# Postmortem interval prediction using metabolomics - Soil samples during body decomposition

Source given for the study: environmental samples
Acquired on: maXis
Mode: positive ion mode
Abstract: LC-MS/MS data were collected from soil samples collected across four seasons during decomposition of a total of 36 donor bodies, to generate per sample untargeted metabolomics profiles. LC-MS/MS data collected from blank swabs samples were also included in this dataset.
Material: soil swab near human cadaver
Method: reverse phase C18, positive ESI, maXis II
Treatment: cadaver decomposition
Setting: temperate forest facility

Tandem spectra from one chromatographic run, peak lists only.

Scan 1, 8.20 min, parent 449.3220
449.3163	100
167.0055	16
337.2679	15
359.1089	14
430.3549	14
447.3477	14
447.3766	13
447.3061	13
447.2745	12
246.1748	12
373.3018	11
401.3170	11
393.3217	11
285.2233	11
335.2672	11
388.3180	11
299.2166	10
447.4086	9
425.1655	8
411.3613	8
431.3373	8
323.2627	7

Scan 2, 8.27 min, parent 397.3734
397.3700	100
149.1310	31
229.1867	29
327.2971	27
147.1169	26
203.1839	25
159.1113	24
135.1129	23
205.1712	21
93.0716	20
204.1810	19
111.0807	18
162.0677	18
165.1638	17
107.0786	16
257.2296	16
95.0868	16
119.0873	15
189.1709	15
395.3542	15
233.2152	15
161.1264	14

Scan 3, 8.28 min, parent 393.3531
393.3557	100
83.0873	39
109.1037	35
189.1485	28
145.0813	28
139.1363	26
256.2118	24
95.0854	24
295.2500	23
187.1371	23
205.1986	22
221.2270	22
377.2766	20
147.1138	19
165.1258	18
149.0090	18
309.2577	17
171.1180	15
159.1160	15
227.1436	11
391.2867	5

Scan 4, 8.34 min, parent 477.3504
477.3560	100
465.4507	33
221.1234	11
302.2798	8
435.2762	7
176.0674	7
179.1406	7
184.1279	7
245.0120	7
458.3822	7
271.0622	7
97.0659	6
265.2025	6
461.3131	6
143.1028	5
191.1126	5
281.2432	5
461.3965	5
301.2898	5
368.1960	5
475.2911	5
127.0601	5

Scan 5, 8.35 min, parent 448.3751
448.3777	100
332.2945	46
166.1217	37
333.2929	16
343.2619	14
394.3112	13
163.0880	13
124.0880	12
248.2135	11
167.1228	10
305.3215	9
350.2953	9
160.1179	9
234.8511	8
281.2533	8
414.3657	7
446.2012	7
149.1288	7
303.2215	7
389.0892	7
96.0877	7
164.1098	7

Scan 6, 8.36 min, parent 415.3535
415.3516	100
413.2632	47
253.1745	7
190.1433	6
397.3275	6
229.1624	6
413.3626	6
161.0782	5
189.1218	5
111.1158	5
171.1194	5
177.1636	5
189.1725	5
159.1172	4
271.1828	4
179.1803	4
191.1503	4
237.1693	4
397.2843	4
119.0806	4
343.2756	4
231.1670	4

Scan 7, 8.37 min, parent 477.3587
337.0950	100
475.3711	78
81.0705	73
135.1146	71
232.1430	66
235.0983	66
135.0271	65
407.3320	62
210.1799	58
475.3979	55
195.1200	51
175.1474	48
321.1376	37
365.3198	37
362.1558	35
261.2166	32
221.1839	31
475.2743	31
410.9470	24
475.0730	21

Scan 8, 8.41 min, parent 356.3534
356.3579	100
237.1391	17
338.3378	16
213.1705	13
231.1366	11
211.2426	11
223.0466	10
254.2294	9
97.0956	9
167.8533	9
339.3541	9
338.2944	8

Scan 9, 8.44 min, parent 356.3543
356.3588	100
330.3139	15
155.1804	13
354.3402	12
114.0725	12
163.1342	12
121.1016	11
340.0469	6
97.1045	5

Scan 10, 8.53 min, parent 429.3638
411.3640	100
225.1688	32
161.1348	28
412.3646	28
351.3062	26
175.1115	24
427.3597	23
245.1896	23
411.3130	23
297.0999	23
331.2806	22
409.3549	22
137.1241	22
159.1149	22
187.0778	21
146.0823	20
230.1981	20
258.1953	20
413.3644	20
211.1530	20
427.3242	20
410.3414	19

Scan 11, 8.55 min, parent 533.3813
533.3807	100
531.3610	4
225.1485	3
531.3933	3
149.0968	3
207.1007	2
236.1035	2
280.2011	2
263.2383	2
203.1257	2
276.1334	2
349.2534	2
290.2155	2
515.3552	2
165.0748	2
457.1141	2
461.4016	2
476.3435	2
249.1307	2
309.2381	2
515.4210	2
209.1243	2

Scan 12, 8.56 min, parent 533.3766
533.3732	100
531.3598	6
277.1348	5
530.4721	5
193.1171	5
299.3074	4
169.0266	4
335.2172	4
293.1735	4
515.4666	4
519.3563	4
251.2101	4
171.1118	3
498.4518	3
354.3084	3
282.2718	3
333.2252	3
530.3428	3
385.1341	3
479.2566	3
159.1133	2
275.1413	2

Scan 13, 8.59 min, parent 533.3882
531.3785	100
352.3691	66
171.0704	53
254.2433	50
177.1696	49
278.2245	48
239.2377	47
224.1130	46
252.2304	44
256.1219	44
277.2227	43
355.2309	39
495.3525	38
473.3115	37
274.1851	36
476.2170	36
515.4343	36
337.1021	34
250.1782	32
325.1957	32
375.1578	32
263.2363	32

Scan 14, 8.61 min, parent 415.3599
413.3782	100
168.1766	29
97.0615	29
413.2944	26
369.3512	24
367.2982	23
397.3323	23
245.1653	23
241.1853	23
291.2279	23
177.1636	22
163.1114	22
191.1809	22
379.4046	21
395.3185	21
207.0697	21
138.1336	21
175.1494	21
185.1391	20
95.0539	20
395.3636	19
397.1919	19

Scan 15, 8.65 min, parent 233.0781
233.0765	100
156.1143	12

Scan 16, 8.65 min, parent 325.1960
325.1993	100
165.1288	13
267.1176	12
323.2695	11
269.1239	8
323.2985	8

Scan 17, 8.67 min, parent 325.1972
181.1285	100
171.1185	78
209.1552	74
323.2316	71
232.1690	43
282.8194	43

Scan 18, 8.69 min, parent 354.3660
354.3703	100
137.1297	5
209.1807	5
284.2979	5
285.2816	4
284.2368	4
237.0964	3
280.1637	3
105.0691	3
352.0513	3
313.3210	2
352.2288	2
297.1490	2
352.6567	2
295.3079	2
313.2871	2
312.3169	2
171.1129	2
314.3100	2
338.2241	2
321.3250	1
352.1605	1

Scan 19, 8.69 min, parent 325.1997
325.2041	100
207.2150	16
209.1735	15
323.1706	12
307.1880	9

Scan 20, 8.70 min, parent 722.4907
663.4484	100
664.4531	53
685.4184	51
495.2589	50
607.3930	38
383.1432	35
327.0767	23
551.3242	21
440.2073	17
496.2679	17
439.1956	15
439.1693	14
607.2975	12
552.2916	11
383.0991	11
608.3990	10
552.3187	10
293.2152	9
328.0865	9
659.2994	8
720.5039	8
719.4549	8

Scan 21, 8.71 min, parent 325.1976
325.1979	100
151.1257	13
173.9808	10
165.0880	8
171.1147	8
99.1130	8
289.1668	8
269.1248	7
213.0301	6
307.2925	5

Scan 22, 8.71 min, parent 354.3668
352.3255	100
269.2194	29
254.2366	26
222.0352	20
261.1836	19
151.1519	18
284.3036	18
340.0043	11

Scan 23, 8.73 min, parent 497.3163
497.3164	100
478.3920	9
197.1633	8
230.2486	8
215.1578	7
261.1080	7
495.3924	7
495.3653	7
223.1767	6
494.4219	6
481.8660	6
198.1409	6
442.3463	6
165.0960	6
246.2304	5
161.1312	5
411.3566	5
323.2965	5
179.1424	5
438.3159	5
311.2848	5
166.1549	4

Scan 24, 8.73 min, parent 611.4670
423.3601	100
423.3224	33
424.3528	25
425.3781	15
611.4703	8
285.2137	7
268.2077	7
191.1685	7
609.4468	7
181.0862	6
171.1074	6
195.1415	6
403.3663	6
356.1212	6
591.3368	6
133.0864	5
169.1216	5
200.1492	5
231.1599	5
189.1303	5
423.2430	5
239.0916	5

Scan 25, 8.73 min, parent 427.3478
427.3443	100
409.3003	70
178.1666	46
230.2769	44
155.1095	41
411.2064	35
189.1571	31
269.1115	31
163.0480	30
182.0915	30
314.2598	30
125.1243	29
410.3087	29
217.1549	28
149.0867	27
285.2137	27
187.1467	26
293.2123	26
411.4355	26
167.1640	25
191.1774	25
298.2177	25

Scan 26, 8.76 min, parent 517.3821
517.3744	100
233.1168	67
515.3911	13
195.1299	12
419.3887	9
402.3548	8
346.3050	8
394.2331	7
269.0616	7
218.1657	7
501.3837	6
138.1157	5
163.1166	5
235.1060	5
203.1000	5
273.8119	5
420.3618	5
233.0380	5
217.1344	5
331.0157	5
352.3042	5
188.0888	5

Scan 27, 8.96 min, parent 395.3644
133.0992	100
337.0980	100
190.1712	91
213.1179	91
379.3163	88
186.1459	74
393.3445	73
393.3124	72
109.1013	70
105.0700	68
159.1179	63
377.7645	60
145.0976	59
201.0853	57
238.1581	57
277.2704	56
107.0843	54
192.1791	54
160.1268	52
195.1223	52
209.1211	46
255.2095	46

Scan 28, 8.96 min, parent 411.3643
411.3685	100
409.3492	45
86.1063	23
131.0941	21
394.2990	21
374.2858	19
171.1459	19
224.1070	18
352.1574	17
311.2782	17
139.1139	16
153.1347	16
344.3507	16
366.2220	15
231.1671	14
327.3112	14
164.1469	12
393.3056	8
304.6813	7
201.0980	6
409.2480	6

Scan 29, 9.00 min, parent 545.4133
545.4167	100
96.0923	9
101.0556	7
117.0968	7
95.0845	6
233.1714	6
173.0408	5
198.1302	5
481.4388	5
166.0855	5
309.2180	5
112.0492	4
149.1311	4
195.1315	4
303.2668	4
317.2122	4
391.9379	4
501.4854	4
525.4167	4
289.2570	4
175.1366	3
387.3540	3

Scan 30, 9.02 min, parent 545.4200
545.4134	100
175.1331	11
189.0720	5
151.1329	5
95.0788	5
107.9619	5
233.1201	5
292.2157	5
117.0871	5
377.3225	5
289.2086	5
245.1622	4
412.3562	4
115.0768	4
233.1875	4
281.1811	4
281.2163	4
265.1431	4
337.0679	4
337.1061	4
367.2810	4
543.4912	4

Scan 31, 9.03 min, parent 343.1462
163.0728	100
105.0351	32
164.0429	14
341.2592	14
164.0892	12
164.0707	12
327.1832	8
163.0320	8
341.1690	7
297.2244	7

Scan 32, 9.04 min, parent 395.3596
159.1169	100
145.1037	57
185.1325	41
131.0702	39
165.1638	38
173.1327	35
145.0845	31
121.0915	31
149.0600	28
133.1071	27
255.1973	27
287.2773	25
133.0896	24
393.2991	24
134.1055	24
199.1481	23
131.0877	23
176.1482	22
125.1315	22
123.0802	21
149.1375	19
231.1788	19

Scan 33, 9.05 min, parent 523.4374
463.3917	100
265.2459	65
223.1702	63
181.1666	61
109.0976	54
505.4182	54
523.4308	54
487.4001	51
241.1676	47
506.4022	37
163.1512	34
506.4708	32
299.2459	31
193.1176	31
187.1447	30
122.0962	29
129.0572	29
243.1448	28
504.4495	28
187.1108	27
464.4126	27
181.1389	26

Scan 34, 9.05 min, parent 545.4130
545.4172	100
115.0702	12
163.0703	11
175.1321	11
162.0944	10
447.2477	10
543.3994	9
179.1850	9
272.1912	9
290.1730	9
270.1908	9
263.1083	8
167.0772	8
247.1214	8
308.2892	8
527.1116	8
262.1549	8
543.4529	8
449.3589	7
251.1845	7
113.1294	7
543.3419	7

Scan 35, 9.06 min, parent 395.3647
395.3602	100
159.1196	33
133.1023	30
145.0965	26
275.2784	16
161.1297	16
287.2554	15
247.2383	14
113.1225	14
235.2395	13
239.1701	13
303.2930	13
109.1046	13
111.1173	13
105.0702	13
187.1555	13
97.0548	12
238.1241	12
147.0738	12
207.2034	12
146.1092	12
173.1285	12

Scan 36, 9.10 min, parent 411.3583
411.3598	100
111.1139	9
409.3887	9
97.0655	8
163.1348	8
183.1187	8
121.0920	8
161.0872	8
157.1068	7
189.1251	7
177.1665	7
164.0738	6
189.1497	6
394.1915	6
232.2029	5
109.0931	5
95.0852	5
341.2754	4
409.3441	4
313.2516	4
393.3436	4
394.3964	3

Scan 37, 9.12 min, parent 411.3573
411.3607	100
409.4013	6
409.3701	6
197.1294	6
149.0991	6
183.1178	5
97.0492	5
394.3223	5
147.0757	5
378.2728	4
191.1115	4
393.3498	4
163.1122	4
107.0899	4
237.1464	4
163.1478	3
293.2091	3
135.1187	3
369.2675	3
151.1516	3
159.1115	2

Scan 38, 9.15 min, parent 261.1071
261.1048	100
105.2407	6

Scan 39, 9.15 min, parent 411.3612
411.3614	100
409.2911	13
181.1161	12
409.4216	11
212.0773	10
187.1143	9
271.2427	9
374.3857	8
227.1756	7
243.1664	7
159.1145	7
149.1329	6
185.1459	6
395.3541	5
301.0592	5
409.3483	4
303.2427	3

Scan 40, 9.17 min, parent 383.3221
383.3271	100
247.2372	24
95.0891	24
162.0773	17
163.0992	16
338.3254	15
161.1084	15
171.1235	14
177.1475	13
273.2608	11
381.3251	11
323.3256	8
137.0973	8
229.1183	8
255.1831	8
363.2462	8
381.1252	6
109.1037	5

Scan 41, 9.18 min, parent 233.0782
233.0799	100
190.8903	13

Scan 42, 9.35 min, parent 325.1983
325.1964	100
200.1720	16
89.0556	15
270.1375	14
238.8611	12
263.8923	11
307.1953	11

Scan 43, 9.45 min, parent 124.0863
124.0864	100
110.8305	4

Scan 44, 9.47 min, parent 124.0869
124.0869	100
124.0580	12
123.0931	4
123.9705	3
123.0349	3

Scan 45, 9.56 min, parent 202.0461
202.0454	100
196.9427	11
184.0364	10

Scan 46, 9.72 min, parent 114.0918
114.0889	100
96.0668	16

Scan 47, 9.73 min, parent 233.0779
233.0742	100
231.1218	5

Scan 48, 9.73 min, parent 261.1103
261.1122	100
243.1118	15
170.1945	9
259.2021	5

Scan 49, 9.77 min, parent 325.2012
308.2755	100
135.0839	88
307.2616	75
213.1665	73
323.1511	66
154.9977	51
323.2540	34

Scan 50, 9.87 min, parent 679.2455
365.1340	100
337.0988	47
366.1385	15
338.1045	14
291.2168	3
367.1347	3
337.0277	3
339.1086	3
189.1097	2
364.6566	2
338.0232	2
677.4810	2

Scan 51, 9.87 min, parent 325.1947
323.1354	100
157.9860	95
97.0601	92
262.9126	77
284.2475	75
233.8969	53
211.1656	51
221.1480	29
323.2479	16

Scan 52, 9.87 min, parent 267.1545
267.1548	100
182.0365	18
250.1260	16
233.0762	15

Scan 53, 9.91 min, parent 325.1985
323.1857	100
188.9805	84
226.0985	66
265.1352	58
190.8879	54
216.9329	52
281.1696	44
158.9621	43
90.9766	38
221.0979	35
258.9539	25
261.8801	23

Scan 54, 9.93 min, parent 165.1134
165.1105	100
125.0685	10
148.0875	6
116.8468	5

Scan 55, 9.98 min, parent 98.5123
96.0082	100
97.0083	65
90.0018	62
87.0000	58
90.9501	34
74.9373	27
82.9951	10

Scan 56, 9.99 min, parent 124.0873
124.0892	100
113.9587	39
116.9543	17
84.9614	14
115.9583	14
107.9483	13
100.9363	13
109.9634	13
114.9675	12
102.9684	11
114.9476	11
116.9715	9
84.9453	3

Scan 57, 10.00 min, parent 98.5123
98.5118	100
87.0009	19
